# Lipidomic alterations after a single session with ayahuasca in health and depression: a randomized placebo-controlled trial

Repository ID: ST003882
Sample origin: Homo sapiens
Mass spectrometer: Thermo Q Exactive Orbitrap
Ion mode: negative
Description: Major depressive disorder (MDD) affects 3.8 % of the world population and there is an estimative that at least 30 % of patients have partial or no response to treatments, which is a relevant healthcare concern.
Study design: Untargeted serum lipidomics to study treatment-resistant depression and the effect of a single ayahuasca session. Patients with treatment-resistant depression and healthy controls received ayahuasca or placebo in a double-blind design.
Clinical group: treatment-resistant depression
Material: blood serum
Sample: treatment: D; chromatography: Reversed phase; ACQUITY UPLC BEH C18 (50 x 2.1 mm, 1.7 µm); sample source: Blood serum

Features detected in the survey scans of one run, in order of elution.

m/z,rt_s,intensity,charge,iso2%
243.0873,796,3.1e5,-,-
483.0013,796,3.0e5,-,-
376.9538,796,2.8e5,-,-
341.1088,796,2.5e5,-,-
198.1135,796,2.4e5,-,-
406.2889,796,2.1e5,-,-
547.9897,797,3.4e5,-,-
203.0092,797,3.1e5,-,-
437.0266,797,2.8e5,-,-
709.0210,797,2.6e5,-,-
244.0438,797,2.5e5,-,-
194.9886,797,2.4e5,-,-
192.9950,797,2.3e5,-,-
429.2128,797,2.2e5,-,-
193.9619,797,3.6e5,-,-
224.0232,797,3.1e5,-,-
229.0448,797,2.6e5,-,-
225.0379,797,2.3e5,-,-
257.0520,797,2.1e5,-,-
127.9964,797,1.7e5,-,-
440.9499,797,1.6e5,-,-
208.9347,798,3.2e5,-,-
342.9491,798,3.1e5,-,-
358.9461,798,2.5e5,-,-
242.0282,798,2.1e5,-,-
314.9279,798,2.0e5,-,-
232.9789,798,2.0e5,-,-
385.0426,798,2.0e5,-,-
129.9758,799,3.1e5,-,-
231.0873,799,3.0e5,-,-
396.9305,799,2.9e5,-,-
125.0607,799,2.9e5,-,-
543.2837,799,2.3e5,-,-
550.9209,799,2.2e5,-,-
498.9663,799,3.5e5,-,-
401.9997,799,2.8e5,-,-
303.0399,799,2.6e5,-,-
260.9813,799,2.0e5,-,-
455.0139,799,1.9e5,-,-
220.9808,800,3.5e5,-,-
613.0023,800,2.9e5,-,-
155.1076,800,2.6e5,-,-
678.9579,800,2.6e5,-,-
506.9544,800,2.4e5,-,-
576.9468,800,2.3e5,-,-
367.0289,800,2.2e5,-,-
328.8848,800,1.9e5,-,-
250.9171,800,1.9e5,-,-
209.0043,801,3.3e5,-,-
516.9348,801,3.2e5,-,-
523.3308,801,2.8e5,-,-
674.9240,801,2.6e5,-,-
241.0567,801,2.6e5,-,-
738.9692,801,2.5e5,-,-
199.0612,801,2.5e5,-,-
529.0378,801,2.4e5,-,-
402.9974,802,2.8e5,-,-
656.9658,802,2.7e5,-,-
623.9758,802,2.4e5,-,-
256.9458,802,2.3e5,-,-
340.9871,802,2.7e5,-,-
704.0081,802,2.6e5,-,-
418.9684,802,2.2e5,-,-
255.9487,802,1.7e5,-,-
510.9182,803,2.8e5,-,-
433.0191,803,2.4e5,-,-
336.9516,803,2.4e5,-,-
102.9567,803,2.3e5,-,-
169.0169,803,2.3e5,-,-
287.9652,803,1.9e5,-,-
688.9883,804,3.6e5,-,-
492.9604,804,3.5e5,-,-
546.0187,804,3.1e5,-,-
386.9826,804,2.8e5,-,-
592.9205,804,2.8e5,-,-
183.0329,804,2.4e5,-,-
452.9403,804,2.0e5,-,-
519.0312,804,3.7e5,-,-
434.9807,804,3.0e5,-,-
750.9093,804,2.8e5,-,-
352.9774,804,2.7e5,-,-
489.2476,804,2.3e5,-,-
428.9639,804,2.3e5,-,-
508.9367,804,2.2e5,-,-
510.9663,804,2.1e5,-,-
437.0268,804,2.0e5,-,-
412.9502,804,2.0e5,-,-
535.9558,804,1.8e5,-,-
330.9472,804,1.7e5,-,-
189.9795,805,3.6e5,-,-
206.9803,805,3.3e5,-,-
188.9718,805,2.8e5,-,-
198.1134,805,2.7e5,-,-
196.9515,805,2.4e5,-,-
421.0505,805,2.3e5,-,-
412.8956,805,1.9e5,-,-
419.2287,805,1.7e5,-,-
832.9131,806,2.9e5,-,-
560.9884,806,2.8e5,-,-
503.0247,806,2.5e5,-,-
658.9553,806,2.5e5,-,-
617.9586,806,2.0e5,-,-
303.1448,806,1.8e5,-,-
221.9993,807,3.6e5,-,-
361.9895,807,3.6e5,-,-
218.0428,807,1.7e5,-,-
732.9425,807,3.7e5,-,-
383.0141,807,3.6e5,-,-
580.9687,807,3.2e5,-,-
217.0756,807,2.1e5,-,-
912.9210,807,1.9e5,-,-
634.9721,807,1.6e5,-,-
364.9691,807,1.4e5,-,-
380.0050,808,3.6e5,-,-
814.9442,808,3.6e5,-,-
830.9205,808,3.4e5,-,-
738.9588,808,3.3e5,-,-
525.0191,808,3.2e5,-,-
583.0291,808,2.9e5,-,-
636.9746,808,2.8e5,-,-
276.9313,808,2.6e5,-,-
763.0130,808,2.2e5,-,-
836.9385,808,2.1e5,-,-
584.9908,808,2.0e5,-,-
352.9180,808,1.8e5,-,-
363.0076,809,3.7e5,-,-
539.3457,809,1.4e5,-,-
536.9740,810,3.6e5,-,-
157.0355,810,3.5e5,-,-
425.0402,810,3.2e5,-,-
445.2436,810,3.1e5,-,-
329.1605,810,2.4e5,-,-
220.0106,810,2.3e5,-,-
361.9796,810,2.3e5,-,-
382.9819,810,1.8e5,-,-
139.0763,810,1.3e5,-,-
301.0020,810,2.5e5,-,-
362.0152,810,2.5e5,-,-
712.9611,810,2.4e5,-,-
630.9583,810,1.9e5,-,-
397.1633,810,1.8e5,-,-
241.1807,810,1.2e5,-,-
264.9460,811,3.6e5,-,-
239.0957,811,1.8e5,-,-
188.0051,811,1.8e5,-,-
225.1131,811,1.5e5,-,-
502.0283,812,2.9e5,-,-
219.9990,812,2.8e5,-,-
371.1711,812,2.6e5,-,-
333.1554,812,2.6e5,-,-
275.1500,812,1.6e5,-,-
376.9871,812,3.7e5,-,-
213.0156,812,3.6e5,-,-
509.2520,812,3.5e5,-,-
423.1790,812,3.4e5,-,-
209.9689,812,3.2e5,-,-
492.2453,812,3.1e5,-,-
375.2021,812,3.0e5,-,-
312.1721,812,3.0e5,-,-
552.2663,812,2.9e5,-,-
411.1790,812,2.6e5,-,-
525.2466,812,2.6e5,-,-
296.0654,812,2.6e5,-,-
547.3122,812,2.4e5,-,-
389.2181,812,2.4e5,-,-
475.2547,812,2.4e5,-,-
616.9867,812,2.3e5,-,-
353.1371,812,2.3e5,-,-
411.2150,812,2.3e5,-,-
299.1499,812,2.2e5,-,-
449.0975,812,2.2e5,-,-
331.1762,812,2.1e5,-,-
437.1953,812,2.0e5,-,-
343.1762,812,2.0e5,-,-
455.2054,812,1.6e5,-,-
359.2080,813,2.1e5,-,-
417.2490,813,2.1e5,-,-
212.1291,813,1.9e5,-,-
227.1290,813,1.6e5,-,-
333.1919,814,2.1e5,-,-
202.9968,815,3.1e5,-,-
409.1632,815,2.8e5,-,-
391.1976,815,1.5e5,-,-
473.2756,815,3.4e5,-,-
531.3174,815,2.9e5,-,-
375.2389,815,2.6e5,-,-
185.0276,815,2.6e5,-,-
419.2285,815,2.5e5,-,-
401.2181,815,2.5e5,-,-
415.1968,815,2.3e5,-,-
371.2074,815,2.3e5,-,-
459.2599,815,2.2e5,-,-
429.2492,815,2.1e5,-,-
503.2858,815,1.8e5,-,-
313.1294,815,1.4e5,-,-
464.2137,815,1.3e5,-,-
216.9695,815,1.3e5,-,-
447.2232,815,1.3e5,-,-
361.9794,815,1.3e5,-,-
146.0246,815,1.2e5,-,-
116.9285,815,1.2e5,-,-
131.0713,816,2.1e5,-,-
461.2396,816,1.5e5,-,-
285.1706,816,1.4e5,-,-
343.2125,816,1.0e5,-,-
433.2441,817,2.2e5,-,-
403.2335,817,1.6e5,-,-
217.0247,817,1.6e5,-,-
315.1811,817,1.4e5,-,-
202.9969,818,2.9e5,-,-
188.0104,818,1.9e5,-,-
283.1551,818,1.2e5,-,-
401.2538,818,9.5e4,-,-
141.0112,818,3.4e5,-,-
201.0158,818,1.8e5,-,-
199.0528,818,1.2e5,-,-
541.0029,818,1.1e5,-,-
422.9348,819,1.4e5,-,-
311.2591,819,9.8e4,-,-
136.8630,820,2.8e5,-,-
467.3113,820,2.3e5,-,-
127.8973,820,1.4e5,-,-
141.0244,820,1.4e5,-,-
345.2282,820,1.0e5,-,-
241.0386,820,8.4e4,-,-
117.0557,821,1.9e5,-,-
433.2079,821,1.8e5,-,-
345.1915,821,1.5e5,-,-
245.1031,821,1.5e5,-,-
542.9911,821,1.3e5,-,-
204.9934,821,1.2e5,-,-
367.1524,821,1.0e5,-,-
448.9965,821,1.2e5,-,-
389.2904,821,1.1e5,-,-
311.2954,821,6.7e4,-,-
141.0227,822,3.6e5,-,-
127.9965,822,1.2e5,-,-
158.9889,822,8.7e4,-,-
371.1702,823,1.3e5,-,-
100.9335,823,8.9e4,-,-
313.1293,823,7.0e4,-,-
173.0817,823,2.7e5,-,-
171.0273,823,1.9e5,-,-
636.9750,823,1.4e5,-,-
118.9695,823,1.4e5,-,-
230.0279,823,7.5e4,-,-
174.0019,824,2.9e5,-,-
141.0123,824,2.3e5,-,-
125.9000,824,1.9e5,-,-
247.0136,824,1.9e5,-,-
214.1532,824,7.7e4,-,-
358.9343,825,3.3e5,-,-
434.9199,825,2.8e5,-,-
216.9195,825,2.3e5,-,-
516.9228,825,1.2e5,-,-
269.1395,825,9.6e4,-,-
140.9730,825,9.4e4,-,-
243.1964,825,7.4e4,-,-
214.9879,825,6.6e4,-,-
163.0765,825,6.6e4,-,-
197.0821,825,6.1e4,-,-
146.9829,825,5.9e4,-,-
117.0193,826,3.5e5,-,-
178.9505,826,1.4e5,-,-
209.0043,826,8.8e4,-,-
283.1551,826,8.0e4,-,-
415.1971,826,7.4e4,-,-
674.9141,826,6.6e4,-,-
352.9172,826,3.4e5,-,-
178.9631,826,3.1e5,-,-
440.9373,826,1.2e5,-,-
238.9892,826,7.5e4,-,-
216.9094,826,6.7e4,-,-
141.0262,826,6.5e4,-,-
282.9481,827,1.5e5,-,-
225.7960,827,8.7e4,-,-
282.2523,827,6.6e4,-,-
339.3266,827,6.5e4,-,-
241.0717,827,6.4e4,-,-
148.9701,828,1.8e5,-,-
213.0154,828,7.6e4,-,-
221.8002,829,8.2e4,-,-
167.8774,829,6.6e4,-,-
147.9629,830,1.2e5,-,-
146.9598,830,1.0e5,-,-
141.0557,830,8.0e4,-,-
412.8955,830,7.8e4,-,-
198.1134,830,6.4e4,-,-
452.0722,832,7.6e4,-,-
167.0713,832,5.9e4,-,-
309.9899,833,8.9e4,-,-
256.2002,833,7.2e4,-,-
414.8869,833,7.2e4,-,-
279.0001,833,6.7e4,-,-
436.9287,833,6.5e4,-,-
214.1894,833,5.7e4,-,-
475.2547,834,6.1e4,-,-
186.1581,835,5.8e4,-,-
